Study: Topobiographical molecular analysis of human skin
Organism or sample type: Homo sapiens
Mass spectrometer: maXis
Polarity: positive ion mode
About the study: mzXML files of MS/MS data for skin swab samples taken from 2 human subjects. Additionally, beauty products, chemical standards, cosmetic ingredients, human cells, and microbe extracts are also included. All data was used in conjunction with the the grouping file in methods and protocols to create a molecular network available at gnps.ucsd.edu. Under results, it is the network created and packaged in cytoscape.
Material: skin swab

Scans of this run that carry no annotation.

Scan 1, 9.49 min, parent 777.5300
[
- 231.194 = 10
- 233.177 = 11
- 694.535 = 15
- 696.010 = 20
- 696.509 = 56
- 698.486 = 70
- 698.987 = 100
- 699.489 = 21
- 775.050 = 16
- 775.668 = 13
]

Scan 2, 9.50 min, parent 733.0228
[
- 309.188 = 7
- 698.486 = 100
- 698.988 = 67
- 699.487 = 33
- 699.995 = 15
- 700.492 = 8
- 715.719 = 8
- 730.040 = 11
- 730.536 = 15
- 730.583 = 13
]

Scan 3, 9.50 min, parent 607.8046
[
- 115.111 = 23
- 173.153 = 23
- 214.153 = 18
- 272.193 = 25
- 598.785 = 22
- 599.772 = 29
- 600.104 = 52
- 605.454 = 100
- 605.785 = 91
- 606.120 = 29
]

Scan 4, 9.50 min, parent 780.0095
[
- 696.008 = 13
- 696.513 = 34
- 697.017 = 21
- 697.508 = 7
- 698.487 = 99
- 698.988 = 100
- 699.487 = 41
- 699.989 = 14
- 777.415 = 7
- 777.535 = 7
]

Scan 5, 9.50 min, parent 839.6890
[
- 115.111 = 36
- 173.153 = 76
- 175.134 = 65
- 233.175 = 38
- 234.181 = 41
- 571.730 = 27
- 672.439 = 34
- 698.478 = 100
- 698.989 = 75
- 837.937 = 40
]

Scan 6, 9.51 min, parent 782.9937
[
- 698.486 = 100
- 698.989 = 97
- 699.415 = 5
- 699.494 = 47
- 699.590 = 6
- 699.887 = 6
- 699.991 = 20
- 758.426 = 6
- 780.595 = 9
- 781.087 = 7
]

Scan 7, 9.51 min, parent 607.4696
[
- 301.219 = 13
- 598.455 = 15
- 598.786 = 12
- 599.771 = 28
- 600.440 = 14
- 601.429 = 15
- 604.129 = 16
- 604.460 = 20
- 605.448 = 87
- 605.782 = 100
]

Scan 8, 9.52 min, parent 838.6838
[
- 117.091 = 44
- 133.083 = 33
- 173.153 = 82
- 174.159 = 40
- 233.177 = 33
- 561.422 = 38
- 670.460 = 33
- 698.492 = 100
- 698.985 = 49
- 699.481 = 72
]

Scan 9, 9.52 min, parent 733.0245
[
- 311.277 = 7
- 698.489 = 100
- 698.988 = 65
- 699.488 = 37
- 699.604 = 7
- 699.999 = 12
- 730.043 = 11
- 730.541 = 7
- 730.909 = 13
- 730.997 = 9
]

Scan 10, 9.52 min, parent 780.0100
[
- 696.009 = 21
- 696.510 = 16
- 697.013 = 10
- 698.487 = 100
- 698.990 = 49
- 699.491 = 30
- 699.999 = 12
- 700.487 = 9
- 777.433 = 6
- 778.033 = 5
]

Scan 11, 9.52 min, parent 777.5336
[
- 117.092 = 13
- 693.533 = 10
- 696.008 = 31
- 696.511 = 13
- 697.010 = 13
- 698.488 = 100
- 698.990 = 70
- 699.490 = 24
- 699.996 = 9
- 775.052 = 9
]

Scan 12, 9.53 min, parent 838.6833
[
- 115.111 = 66
- 117.091 = 53
- 159.135 = 39
- 173.154 = 100
- 231.195 = 88
- 233.177 = 60
- 698.487 = 76
- 698.987 = 48
- 699.990 = 42
- 836.706 = 37
]

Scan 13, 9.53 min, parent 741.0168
[
- 297.278 = 25
- 481.464 = 10
- 698.487 = 100
- 698.993 = 47
- 699.496 = 33
- 699.995 = 14
- 706.398 = 10
- 706.455 = 11
- 706.493 = 12
- 706.990 = 14
]

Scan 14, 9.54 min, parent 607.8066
[
- 115.113 = 16
- 117.093 = 19
- 173.153 = 24
- 301.217 = 18
- 599.774 = 17
- 600.112 = 48
- 600.441 = 28
- 605.445 = 85
- 605.784 = 100
- 606.116 = 91
]

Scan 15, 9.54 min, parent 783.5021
[
- 113.063 = 6
- 698.488 = 85
- 698.987 = 100
- 699.359 = 7
- 699.490 = 58
- 699.991 = 32
- 700.496 = 7
- 700.998 = 7
- 706.981 = 9
- 781.606 = 9
]

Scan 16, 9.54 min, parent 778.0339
[
- 693.533 = 14
- 694.031 = 10
- 696.010 = 30
- 696.508 = 22
- 697.012 = 15
- 698.485 = 100
- 698.987 = 73
- 699.495 = 45
- 775.566 = 12
- 776.056 = 15
]

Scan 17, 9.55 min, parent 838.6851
[
- 115.113 = 24
- 117.090 = 45
- 173.154 = 100
- 175.133 = 61
- 176.141 = 23
- 231.198 = 36
- 233.178 = 34
- 269.246 = 24
- 698.484 = 40
- 698.990 = 41
]

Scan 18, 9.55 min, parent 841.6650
[
- 115.114 = 24
- 117.091 = 19
- 173.153 = 22
- 233.173 = 15
- 698.481 = 16
- 698.984 = 14
- 838.636 = 96
- 839.142 = 100
- 839.638 = 95
- 840.137 = 44
]

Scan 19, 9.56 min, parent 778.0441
[
- 694.049 = 9
- 696.006 = 38
- 696.514 = 21
- 697.010 = 12
- 697.519 = 10
- 698.486 = 100
- 698.989 = 62
- 699.488 = 29
- 699.983 = 19
- 775.055 = 11
]

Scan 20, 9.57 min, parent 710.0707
[
- 117.091 = 6
- 173.152 = 5
- 365.135 = 15
- 706.476 = 7
- 706.975 = 19
- 707.478 = 9
- 707.548 = 100
- 707.974 = 6
- 708.048 = 76
- 708.551 = 41
]

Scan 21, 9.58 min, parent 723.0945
[
- 115.111 = 44
- 173.152 = 100
- 427.302 = 39
- 587.447 = 28
- 685.520 = 34
- 686.024 = 28
- 714.544 = 41
- 720.877 = 37
- 721.317 = 58
- 721.505 = 32
]

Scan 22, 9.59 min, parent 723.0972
[
- 115.112 = 39
- 117.091 = 54
- 173.154 = 53
- 175.133 = 41
- 308.297 = 37
- 706.506 = 33
- 715.538 = 32
- 720.541 = 38
- 721.319 = 100
- 721.583 = 42
]

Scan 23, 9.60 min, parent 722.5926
[
- 115.111 = 87
- 117.091 = 75
- 173.153 = 100
- 174.154 = 49
- 175.131 = 54
- 231.195 = 78
- 706.490 = 46
- 714.036 = 61
- 714.538 = 54
- 720.212 = 49
]

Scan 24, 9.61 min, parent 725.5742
[
- 115.112 = 10
- 117.090 = 11
- 173.155 = 7
- 175.132 = 3
- 714.033 = 7
- 714.543 = 5
- 722.551 = 100
- 723.054 = 100
- 723.557 = 37
- 724.056 = 19
]

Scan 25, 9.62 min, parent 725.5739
[
- 117.091 = 5
- 173.154 = 9
- 175.135 = 5
- 231.196 = 6
- 714.040 = 7
- 714.538 = 6
- 722.552 = 89
- 723.053 = 100
- 723.555 = 41
- 724.057 = 14
]

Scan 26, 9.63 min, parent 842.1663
[
- 115.112 = 7
- 117.090 = 6
- 173.154 = 16
- 175.133 = 4
- 231.196 = 6
- 838.635 = 57
- 839.138 = 100
- 839.639 = 61
- 840.142 = 17
- 840.637 = 13
]

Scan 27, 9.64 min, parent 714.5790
[
- 115.111 = 34
- 117.092 = 26
- 173.155 = 100
- 174.160 = 27
- 175.132 = 34
- 231.195 = 62
- 233.176 = 25
- 327.761 = 37
- 356.781 = 32
- 377.196 = 37
]

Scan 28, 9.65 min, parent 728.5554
[
- 115.112 = 3
- 173.153 = 6
- 369.259 = 2
- 717.019 = 3
- 724.565 = 2
- 725.031 = 64
- 725.533 = 100
- 726.034 = 61
- 726.535 = 21
- 727.036 = 6
]

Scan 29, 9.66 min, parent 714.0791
[
- 115.112 = 34
- 117.091 = 28
- 173.154 = 100
- 231.195 = 56
- 233.175 = 23
- 269.718 = 35
- 291.214 = 21
- 298.740 = 42
- 327.761 = 21
- 356.779 = 27
]

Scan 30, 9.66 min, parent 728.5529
[
- 115.112 = 3
- 173.153 = 5
- 717.019 = 2
- 717.522 = 2
- 724.552 = 2
- 725.032 = 52
- 725.533 = 100
- 726.033 = 56
- 726.535 = 19
- 727.034 = 5
]

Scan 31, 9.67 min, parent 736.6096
[
- 115.113 = 33
- 117.089 = 26
- 173.155 = 34
- 291.210 = 17
- 728.532 = 20
- 733.013 = 92
- 733.519 = 100
- 733.896 = 17
- 734.020 = 49
- 734.522 = 28
]

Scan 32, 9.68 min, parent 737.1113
[
- 115.111 = 29
- 117.090 = 16
- 173.153 = 60
- 174.157 = 15
- 728.045 = 12
- 733.017 = 23
- 733.521 = 74
- 734.023 = 100
- 734.519 = 22
- 735.496 = 89
]

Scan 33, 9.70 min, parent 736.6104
[
- 115.112 = 9
- 173.155 = 20
- 724.498 = 10
- 728.053 = 12
- 728.553 = 9
- 733.018 = 61
- 733.519 = 100
- 734.019 = 62
- 734.520 = 32
- 735.008 = 12
]

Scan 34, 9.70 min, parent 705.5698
[
- 115.111 = 29
- 173.154 = 80
- 175.132 = 30
- 231.195 = 33
- 233.176 = 16
- 349.258 = 17
- 365.137 = 100
- 702.525 = 24
- 703.511 = 13
- 703.995 = 15
]

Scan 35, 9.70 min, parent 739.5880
[
- 115.113 = 6
- 173.154 = 9
- 735.498 = 6
- 735.994 = 13
- 736.494 = 17
- 736.569 = 100
- 736.996 = 15
- 737.069 = 84
- 737.570 = 48
- 738.078 = 21
]

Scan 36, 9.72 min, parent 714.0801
[
- 115.111 = 30
- 117.091 = 18
- 173.154 = 100
- 231.195 = 59
- 233.174 = 22
- 269.720 = 30
- 270.221 = 20
- 289.236 = 19
- 298.740 = 31
- 327.761 = 28
]

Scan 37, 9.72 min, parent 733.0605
[
- 115.111 = 17
- 117.089 = 17
- 173.155 = 38
- 233.170 = 13
- 503.293 = 11
- 728.509 = 24
- 729.011 = 100
- 729.514 = 100
- 730.013 = 20
- 730.520 = 38
]

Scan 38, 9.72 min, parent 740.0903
[
- 173.153 = 14
- 728.565 = 9
- 735.997 = 7
- 736.492 = 14
- 736.568 = 64
- 736.998 = 8
- 737.070 = 100
- 737.498 = 8
- 737.575 = 61
- 738.074 = 25
]

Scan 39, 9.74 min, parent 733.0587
[
- 115.111 = 30
- 117.091 = 21
- 173.155 = 35
- 231.195 = 15
- 233.176 = 23
- 728.049 = 14
- 728.506 = 24
- 729.011 = 100
- 729.514 = 86
- 730.020 = 29
]

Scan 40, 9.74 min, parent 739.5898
[
- 115.112 = 3
- 173.155 = 4
- 735.501 = 9
- 735.995 = 18
- 736.499 = 16
- 736.569 = 89
- 737.003 = 9
- 737.070 = 100
- 737.571 = 47
- 738.069 = 17
]

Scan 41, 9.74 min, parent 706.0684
[
- 115.075 = 19
- 115.112 = 22
- 117.091 = 22
- 173.153 = 100
- 174.157 = 20
- 175.133 = 21
- 231.193 = 68
- 233.175 = 46
- 365.138 = 81
- 523.398 = 27
]

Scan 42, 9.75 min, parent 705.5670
[
- 115.074 = 23
- 115.111 = 27
- 117.090 = 27
- 173.153 = 100
- 175.133 = 37
- 231.195 = 73
- 289.237 = 24
- 291.219 = 25
- 347.278 = 23
- 365.134 = 76
]

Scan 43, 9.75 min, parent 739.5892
[
- 115.111 = 5
- 173.153 = 5
- 735.496 = 11
- 735.996 = 19
- 736.497 = 16
- 736.568 = 87
- 736.995 = 10
- 737.068 = 100
- 737.570 = 50
- 738.070 = 25
]

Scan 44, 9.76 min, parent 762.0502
[
- 253.217 = 13
- 278.722 = 11
- 281.245 = 39
- 371.239 = 12
- 727.506 = 100
- 728.007 = 79
- 728.508 = 52
- 729.007 = 22
- 742.000 = 13
- 759.570 = 19
]

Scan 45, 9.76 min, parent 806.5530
[
- 722.548 = 16
- 723.051 = 23
- 723.554 = 16
- 725.030 = 66
- 725.529 = 41
- 726.031 = 25
- 727.508 = 100
- 728.007 = 68
- 728.511 = 68
- 804.563 = 19
]

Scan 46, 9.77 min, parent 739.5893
[
- 173.153 = 6
- 714.036 = 5
- 735.492 = 7
- 735.996 = 16
- 736.496 = 22
- 736.568 = 100
- 736.994 = 7
- 737.069 = 100
- 737.570 = 47
- 738.071 = 18
]

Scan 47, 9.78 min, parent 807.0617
[
- 173.152 = 26
- 723.052 = 20
- 725.028 = 39
- 725.540 = 47
- 726.034 = 25
- 726.533 = 19
- 727.510 = 100
- 728.013 = 88
- 728.508 = 31
- 804.569 = 29
]

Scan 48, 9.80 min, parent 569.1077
[
- 173.151 = 42
- 175.131 = 22
- 561.081 = 48
- 561.412 = 67
- 561.744 = 36
- 562.729 = 28
- 563.386 = 23
- 566.754 = 53
- 567.086 = 100
- 567.428 = 36
]

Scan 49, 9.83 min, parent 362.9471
[
- 105.032 = 100
- 107.904 = 26
- 129.988 = 27
- 141.113 = 24
- 158.962 = 48
- 163.078 = 44
- 192.943 = 26
]

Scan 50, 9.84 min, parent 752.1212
[
- 116.120 = 81
- 233.175 = 100
- 269.722 = 60
- 365.131 = 65
- 705.488 = 56
- 737.478 = 54
- 748.999 = 56
- 749.222 = 65
- 750.502 = 56
- 750.576 = 77
]

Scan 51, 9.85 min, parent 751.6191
[
- 115.112 = 51
- 117.090 = 69
- 129.987 = 39
- 173.152 = 100
- 226.952 = 53
- 231.196 = 46
- 293.907 = 40
- 515.858 = 36
- 705.494 = 69
- 705.717 = 40
]

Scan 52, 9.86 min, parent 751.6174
[
- 115.111 = 98
- 117.093 = 82
- 173.150 = 100
- 174.149 = 71
- 175.133 = 85
- 231.198 = 87
- 233.177 = 67
- 743.071 = 82
- 743.555 = 87
- 749.598 = 69
]

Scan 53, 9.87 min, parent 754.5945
[
- 115.111 = 10
- 117.092 = 19
- 173.153 = 13
- 365.131 = 9
- 751.573 = 100
- 751.946 = 12
- 752.021 = 12
- 752.075 = 79
- 752.575 = 42
- 753.074 = 24
]

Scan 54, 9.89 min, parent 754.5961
[
- 115.110 = 14
- 117.092 = 10
- 173.155 = 18
- 227.200 = 12
- 233.174 = 9
- 505.332 = 9
- 751.569 = 68
- 751.908 = 9
- 752.074 = 100
- 752.578 = 63
]
